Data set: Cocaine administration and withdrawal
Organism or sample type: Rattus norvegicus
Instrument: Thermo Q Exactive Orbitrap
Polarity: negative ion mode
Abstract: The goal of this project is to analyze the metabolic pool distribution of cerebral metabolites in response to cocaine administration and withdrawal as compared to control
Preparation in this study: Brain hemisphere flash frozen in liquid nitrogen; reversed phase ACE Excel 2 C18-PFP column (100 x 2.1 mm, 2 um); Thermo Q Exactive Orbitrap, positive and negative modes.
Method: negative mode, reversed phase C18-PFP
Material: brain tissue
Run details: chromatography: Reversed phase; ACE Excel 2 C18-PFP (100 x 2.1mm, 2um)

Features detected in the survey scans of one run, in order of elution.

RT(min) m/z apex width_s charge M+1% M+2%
5.30 699.7 1.3e4 2 - - -
5.30 375.2 1.2e4 6 - - -
5.30 459.4 1.1e4 6 - - -
5.30 101.0 1.1e4 6 - - -
5.30 719.7 1.1e4 9 - - -
5.30 833.4 1.0e4 4 - - -
5.30 927.0 9.3e3 3 - - -
5.30 652.2 7.4e3 4 - - -
5.30 801.0 2.8e4 2 - - -
5.30 319.3 2.3e4 1 - - -
5.30 917.8 2.0e4 2 - - -
5.30 847.1 2.0e4 4 - - -
5.30 819.4 1.9e4 3 - - -
5.30 806.1 1.9e4 1 - - -
5.30 257.3 1.5e4 6 - - -
5.30 648.6 1.5e4 2 - - -
5.30 697.0 1.4e4 2 - - -
5.30 483.1 1.2e4 2 - - -
5.30 857.3 1.1e4 1 - - -
5.30 860.3 9.2e3 8 - - -
5.30 378.4 8.5e3 1 - - -
5.31 516.2 3.4e4 2 - - -
5.31 456.2 3.2e4 2 - - -
5.31 386.1 3.0e4 1 - - -
5.31 700.6 2.6e4 3 - - -
5.31 559.4 2.5e4 5 1 30 -
5.31 625.7 2.2e4 3 - - -
5.31 610.1 2.2e4 1 - - -
5.31 858.6 2.1e4 2 - - -
5.31 977.9 1.6e4 2 - - -
5.31 559.9 1.5e4 3 - - -
5.31 987.2 1.3e4 1 - - -
5.31 181.2 8.1e3 2 - - -
5.31 988.6 7.7e3 4 - - -
5.32 838.2 4.1e4 1 - - -
5.32 540.3 3.7e4 2 - - -
5.32 389.2 3.1e4 2 - - -
5.32 609.1 2.8e4 2 - - -
5.32 390.0 2.5e4 2 - - -
5.32 295.3 2.5e4 3 - - -
